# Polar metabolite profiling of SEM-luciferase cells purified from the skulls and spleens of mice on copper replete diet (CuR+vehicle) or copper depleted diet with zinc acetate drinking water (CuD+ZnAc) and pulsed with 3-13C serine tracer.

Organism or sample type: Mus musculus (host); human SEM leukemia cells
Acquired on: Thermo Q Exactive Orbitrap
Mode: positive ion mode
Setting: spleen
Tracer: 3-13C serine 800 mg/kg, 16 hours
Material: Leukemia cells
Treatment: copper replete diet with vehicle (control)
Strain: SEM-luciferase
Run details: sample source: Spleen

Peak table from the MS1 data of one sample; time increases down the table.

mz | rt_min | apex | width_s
136.100 | 13.77 | 9.1e4 | 16
129.102 | 13.79 | 3.6e5 | 19
169.094 | 13.79 | 2.3e5 | 19
857.643 | 13.79 | 1.4e5 | 28
399.123 | 13.79 | 1.2e5 | 19
952.385 | 13.79 | 1.0e5 | 30
658.477 | 13.79 | 8.1e4 | 7
714.777 | 13.81 | 8.3e5 | 33
84.080 | 13.81 | 6.8e5 | 20
714.944 | 13.81 | 5.6e5 | 27
191.076 | 13.81 | 2.7e5 | 22
857.742 | 13.81 | 2.1e5 | 11
659.713 | 13.81 | 1.7e5 | 19
147.118 | 13.81 | 1.3e5 | 11
618.166 | 13.81 | 1.0e5 | 13
779.670 | 13.83 | 3.9e5 | 29
715.111 | 13.83 | 3.3e5 | 9
148.109 | 13.83 | 1.6e5 | 16
179.034 | 13.83 | 1.3e5 | 79
118.090 | 13.83 | 1.1e5 | 27
779.215 | 13.85 | 1.5e5 | 20
952.498 | 13.85 | 1.2e5 | 33
245.228 | 13.85 | 8.2e4 | 89
90.094 | 13.85 | 8.2e4 | 19
779.397 | 13.87 | 3.5e5 | 23
857.142 | 13.87 | 2.0e5 | 25
660.021 | 13.87 | 1.8e5 | 13
709.616 | 13.87 | 1.0e5 | 21
142.141 | 13.87 | 8.8e4 | 32
779.487 | 13.89 | 4.2e5 | 33
157.169 | 13.89 | 3.9e5 | 118
618.040 | 13.89 | 9.0e4 | 11
254.102 | 13.89 | 8.9e4 | 135
659.791 | 13.91 | 2.5e5 | 7
857.241 | 13.91 | 2.2e5 | 23
714.610 | 13.93 | 8.9e5 | 39
119.085 | 13.95 | 1.9e5 | 5
371.003 | 13.99 | 1.5e5 | 22
715.194 | 14.01 | 1.2e5 | 21
349.024 | 14.01 | 1.1e5 | 21
177.039 | 14.01 | 8.5e4 | 91
366.048 | 14.05 | 4.0e5 | 20
659.869 | 14.05 | 1.6e5 | 39
780.033 | 14.05 | 1.3e5 | 39
857.341 | 14.07 | 2.1e5 | 7
118.090 | 14.16 | 9.5e4 | 7
659.944 | 14.18 | 1.4e5 | 18
621.661 | 14.18 | 1.1e5 | 8
529.940 | 14.18 | 8.4e4 | 22
118.081 | 14.22 | 9.5e4 | 55
119.085 | 14.24 | 2.0e5 | 18
175.110 | 14.26 | 3.3e5 | 16
188.211 | 14.28 | 9.1e4 | 73
176.116 | 14.30 | 7.9e5 | 25
428.011 | 14.30 | 4.0e5 | 15
709.902 | 14.30 | 3.4e5 | 7
118.090 | 14.30 | 1.1e5 | 12
185.118 | 14.32 | 1.4e5 | 14
197.100 | 14.34 | 4.3e5 | 22
184.129 | 14.34 | 3.1e5 | 25
219.080 | 14.34 | 1.7e5 | 16
618.040 | 14.34 | 1.2e5 | 6
253.090 | 14.34 | 8.4e4 | 12
158.092 | 14.36 | 5.3e5 | 25
130.097 | 14.36 | 2.7e5 | 26
175.125 | 14.36 | 2.3e5 | 27
138.105 | 14.36 | 1.8e5 | 23
175.108 | 14.36 | 1.8e5 | 19
219.106 | 14.36 | 1.4e5 | 20
187.131 | 14.36 | 1.1e5 | 22
157.108 | 14.36 | 1.0e5 | 23
167.103 | 14.38 | 1.4e5 | 20
175.180 | 14.38 | 1.2e5 | 37
122.084 | 14.38 | 1.2e5 | 26
118.090 | 14.38 | 1.0e5 | 11
184.123 | 14.40 | 7.8e5 | 25
177.122 | 14.40 | 2.3e5 | 25
70.065 | 14.40 | 1.9e5 | 28
207.107 | 14.40 | 1.5e5 | 20
185.118 | 14.40 | 1.3e5 | 22
204.085 | 14.40 | 9.0e4 | 110
185.183 | 14.40 | 8.3e4 | 155
119.085 | 14.42 | 1.9e5 | 13
185.119 | 14.42 | 1.3e5 | 8
424.342 | 14.44 | 1.0e5 | 56
710.475 | 14.46 | 1.2e5 | 69
621.661 | 14.46 | 1.0e5 | 8
618.040 | 14.47 | 1.2e5 | 16
779.942 | 14.49 | 1.0e5 | 6
752.484 | 14.51 | 8.8e4 | 82
521.031 | 14.55 | 1.9e5 | 16
118.090 | 14.59 | 1.0e5 | 67
117.113 | 14.63 | 1.3e5 | 77
119.085 | 14.65 | 2.1e5 | 11
190.137 | 14.65 | 1.4e5 | 28
621.160 | 14.65 | 1.3e5 | 14
451.094 | 14.71 | 8.4e4 | 11
119.085 | 14.89 | 2.1e5 | 31
828.393 | 14.92 | 9.9e4 | 21
621.160 | 15.10 | 1.3e5 | 5
709.615 | 15.12 | 1.1e5 | 14
827.891 | 15.18 | 1.0e5 | 38
366.281 | 15.26 | 8.2e4 | 107
254.205 | 15.26 | 8.1e4 | 95
434.931 | 15.28 | 2.0e5 | 18
554.871 | 15.28 | 9.4e4 | 19
450.904 | 15.30 | 8.7e4 | 16
497.923 | 15.30 | 8.6e4 | 18
429.976 | 15.32 | 3.8e5 | 18
456.912 | 15.34 | 3.9e5 | 21
284.187 | 15.36 | 1.3e5 | 93
119.085 | 15.39 | 2.5e5 | 27
710.475 | 15.45 | 1.4e5 | 67
168.101 | 15.49 | 9.4e4 | 52
163.075 | 15.49 | 9.0e4 | 119
164.127 | 15.49 | 8.5e4 | 127
182.117 | 15.49 | 8.3e4 | 58
172.115 | 15.49 | 8.2e4 | 11
714.444 | 15.51 | 1.0e5 | 14
621.160 | 15.51 | 1.0e5 | 16
709.615 | 15.55 | 9.7e4 | 52
714.777 | 15.57 | 1.1e5 | 46
714.693 | 15.61 | 1.9e5 | 8
828.560 | 15.67 | 9.6e4 | 15
712.186 | 15.71 | 8.8e4 | 8
706.192 | 15.73 | 9.2e4 | 16
714.860 | 15.73 | 8.9e4 | 13
710.045 | 15.77 | 3.7e5 | 31
710.332 | 15.77 | 2.1e5 | 19
621.536 | 15.77 | 1.4e5 | 49
399.373 | 15.77 | 1.1e5 | 87
258.102 | 15.79 | 6.4e5 | 6
710.188 | 15.79 | 2.6e5 | 101
132.076 | 15.81 | 1.4e5 | 6
709.902 | 15.83 | 3.5e5 | 34
119.085 | 15.83 | 2.2e5 | 5
714.527 | 15.83 | 1.5e5 | 25
714.610 | 15.88 | 1.6e5 | 34
116.045 | 15.88 | 1.3e5 | 55
143.081 | 15.88 | 9.0e4 | 41
397.357 | 15.88 | 8.9e4 | 81
142.158 | 15.88 | 8.5e4 | 141
708.453 | 15.88 | 8.3e4 | 34
431.359 | 15.90 | 4.5e5 | 89
621.285 | 15.90 | 1.7e5 | 19
798.967 | 15.90 | 1.5e5 | 26
828.059 | 15.90 | 1.4e5 | 49
310.099 | 15.90 | 1.1e5 | 103
368.297 | 15.90 | 1.0e5 | 108
257.216 | 15.90 | 8.5e4 | 118
119.085 | 15.92 | 2.3e5 | 5
621.160 | 15.92 | 1.7e5 | 12
325.207 | 15.92 | 8.4e4 | 89
139.075 | 15.92 | 8.2e4 | 47
617.915 | 15.96 | 1.4e5 | 20
229.175 | 15.96 | 9.6e4 | 113
464.345 | 15.96 | 8.1e4 | 93
436.317 | 15.98 | 2.2e5 | 94
330.250 | 15.98 | 1.2e5 | 105
203.061 | 15.98 | 1.2e5 | 95
256.257 | 15.98 | 1.0e5 | 67
415.367 | 15.98 | 9.6e4 | 92
339.329 | 16.00 | 4.4e5 | 119
324.203 | 16.00 | 3.7e5 | 95
339.248 | 16.00 | 1.7e5 | 86
618.040 | 16.00 | 1.2e5 | 80
183.039 | 16.02 | 9.3e4 | 127
119.085 | 16.04 | 2.5e5 | 24
174.112 | 16.06 | 8.5e4 | 97
210.074 | 16.08 | 9.1e4 | 101
618.166 | 16.12 | 9.9e4 | 19
137.096 | 16.16 | 8.5e4 | 91
827.891 | 16.20 | 1.3e5 | 45
710.618 | 16.20 | 1.1e5 | 39
370.313 | 16.20 | 8.7e4 | 128
714.694 | 16.24 | 1.1e5 | 22
228.119 | 16.24 | 9.6e4 | 154
217.188 | 16.26 | 1.1e5 | 80
289.239 | 16.30 | 2.8e5 | 81
709.758 | 16.30 | 2.4e5 | 15
316.271 | 16.30 | 1.1e5 | 91
238.085 | 16.30 | 9.2e4 | 92
273.246 | 16.32 | 5.1e5 | 89
296.034 | 16.32 | 2.7e5 | 83
383.380 | 16.32 | 2.0e5 | 74
828.393 | 16.32 | 1.6e5 | 52
618.166 | 16.32 | 1.2e5 | 8
340.196 | 16.32 | 1.1e5 | 101
328.096 | 16.32 | 1.0e5 | 222
127.072 | 16.33 | 1.0e5 | 112
243.201 | 16.33 | 9.1e4 | 125
119.085 | 16.37 | 2.2e5 | 7
709.615 | 16.37 | 1.2e5 | 31
617.915 | 16.49 | 1.3e5 | 19
176.102 | 16.49 | 8.9e4 | 39
119.085 | 16.57 | 2.5e5 | 25
119.085 | 17.00 | 1.9e5 | 12
828.393 | 17.10 | 8.8e4 | 27
179.035 | 17.12 | 1.2e5 | 32
